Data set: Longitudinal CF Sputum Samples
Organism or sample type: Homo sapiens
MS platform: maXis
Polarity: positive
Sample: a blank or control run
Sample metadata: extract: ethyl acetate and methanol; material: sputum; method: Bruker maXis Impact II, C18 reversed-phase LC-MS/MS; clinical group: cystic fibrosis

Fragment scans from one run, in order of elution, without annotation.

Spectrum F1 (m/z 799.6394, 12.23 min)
[86.1002,5] [98.9843,2] [104.1046,3] [119.0841,2] [146.9819,5] [166.9999,5] [167.9763,2] [184.0739,100] [184.1651,3] [185.0754,10] [300.2255,3] [339.2892,3] [353.1878,2] [437.2046,2] [524.4896,3] [545.4450,3] [577.5033,3] [591.5995,3] [656.5806,6] [669.4497,3] [737.5405,4] [738.5508,5] [747.4903,2] [795.6173,4] [796.6242,7] [797.5134,4] [797.6239,11] [799.6324,6]

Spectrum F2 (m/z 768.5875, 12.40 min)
[146.9811,12] [184.0739,100] [185.0841,3] [561.5289,4] [563.5421,7] [564.5444,3] [585.5203,3] [625.5180,3] [707.4944,9] [708.4944,3] [709.5150,13] [710.5207,8] [711.5344,3] [723.4841,4] [756.5497,3] [766.5746,10] [768.5931,12]

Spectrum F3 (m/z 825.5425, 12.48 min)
[111.1165,6] [136.1173,7] [146.9897,5] [184.0737,100] [185.0754,12] [252.1283,5] [285.0949,5] [346.1358,5] [385.2704,7] [395.1569,5] [419.2532,6] [548.6028,5] [573.4789,15] [617.5942,8] [639.4482,5] [697.4805,19] [698.4994,11] [754.5358,8] [756.5511,57] [757.5438,23] [758.5506,5] [763.5623,10] [767.5684,6] [783.5357,9] [794.6044,5] [808.5693,5] [822.6410,5] [823.6304,5]

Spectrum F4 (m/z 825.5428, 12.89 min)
[184.0743,100] [285.0439,5] [295.1613,5] [460.4607,4] [551.5215,5] [573.4937,14] [574.4797,5] [644.5236,5] [647.5200,4] [697.4806,11] [698.4927,8] [709.5543,5] [728.5713,5] [751.5107,4] [754.5598,6] [755.5490,4] [756.5482,36] [757.5496,29] [757.6202,5] [758.5582,5] [764.5624,5] [765.4811,6] [822.5438,5] [822.6350,7] [823.2349,6] [823.6235,5] [823.6608,6] [825.5463,10]

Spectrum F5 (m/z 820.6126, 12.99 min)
[146.9780,17] [164.9875,6] [184.0747,100] [184.1620,9] [185.0775,7] [186.0761,7] [377.2577,9] [610.4380,10] [616.5745,9] [617.5825,17] [634.5237,7] [635.5375,12] [636.5322,8] [637.5656,7] [639.4688,7] [693.5352,9] [697.4974,13] [697.5375,7] [754.5314,10] [756.5546,23] [758.5596,8] [759.5538,9] [760.5222,11] [761.5532,13] [762.5423,10] [764.5858,7] [816.5927,11] [818.5952,25]

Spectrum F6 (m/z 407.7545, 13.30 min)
[125.0003,19] [142.0271,13] [163.0172,40] [165.0376,19] [170.0231,13] [181.0516,17] [184.0798,25] [189.0063,16] [213.0023,16] [243.0703,20] [255.0701,21] [256.0005,39] [307.1344,14] [320.8095,13] [327.1596,26] [331.2176,19] [333.1509,36] [335.1678,100] [336.1688,24] [337.1797,26] [337.2419,13] [338.1790,20] [347.1888,43] [351.1555,21] [353.1887,25] [355.1910,82] [356.1964,14] [405.2709,13]

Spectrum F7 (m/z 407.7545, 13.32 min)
[86.0957,15] [124.9978,10] [163.0168,12] [164.0161,11] [173.0067,8] [181.0272,20] [184.0719,27] [207.0860,8] [240.1016,9] [244.9566,9] [255.0647,27] [256.0171,8] [270.9597,8] [271.9823,8] [310.1560,8] [327.1642,26] [330.7982,8] [333.1477,31] [334.1576,9] [335.1648,100] [337.1811,22] [347.1912,13] [348.7998,9] [351.1558,34] [353.1717,10] [354.1937,12] [355.1924,76] [356.1943,10]

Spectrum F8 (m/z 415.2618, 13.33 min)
[86.0953,30] [86.1144,27] [87.0986,27] [109.0990,41] [125.0006,66] [163.0170,31] [184.0742,57] [189.0058,41] [214.9427,60] [224.8625,29] [237.9932,29] [255.0821,27] [256.0024,100] [274.0080,33] [307.1335,43] [309.1506,63] [311.1633,64] [312.1755,27] [327.1650,92] [328.1671,30] [329.1701,29] [335.1691,74] [336.1710,29] [337.1856,26] [345.1950,49] [347.1825,81] [356.1913,34] [365.1954,71]

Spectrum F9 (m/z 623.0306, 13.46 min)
[210.8942,8] [229.1484,6] [238.9101,6] [247.9299,7] [250.9491,7] [254.9771,8] [292.9072,6] [312.9347,10] [357.1992,7] [372.9530,6] [380.0085,6] [384.1118,7] [393.9727,7] [415.9806,7] [439.2569,6] [442.7934,10] [444.1344,6] [455.9826,14] [475.9947,14] [477.9876,21] [494.7381,9] [498.7334,6] [508.7247,6] [539.9987,72] [540.1534,7] [540.9978,7] [558.0194,42] [623.0314,100]

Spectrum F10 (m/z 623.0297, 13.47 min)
[125.9964,7] [179.0642,7] [229.9192,11] [242.9854,9] [271.9287,8] [287.9487,6] [289.9524,8] [290.9290,6] [349.9605,7] [351.9675,9] [353.9545,10] [393.9734,18] [413.9843,12] [415.9724,10] [455.9879,25] [457.9782,7] [475.9893,11] [477.0182,6] [477.9994,21] [478.9799,8] [532.9844,6] [540.0021,100] [541.0098,10] [542.0000,7] [558.0174,32] [559.0157,10] [580.3301,9] [623.0289,85]

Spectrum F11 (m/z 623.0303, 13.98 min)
[125.9888,6] [167.9416,5] [168.9734,11] [189.9320,5] [268.9744,5] [272.9454,5] [287.9489,7] [289.9460,9] [331.9567,8] [332.9480,8] [353.9536,11] [373.9599,10] [373.9815,10] [393.9737,24] [394.9675,5] [413.9791,18] [415.9737,8] [429.7869,6] [453.4568,8] [455.9835,26] [471.7292,6] [475.9971,22] [477.9871,23] [478.9619,5] [540.0061,81] [541.0098,16] [558.0177,27] [623.0339,100]
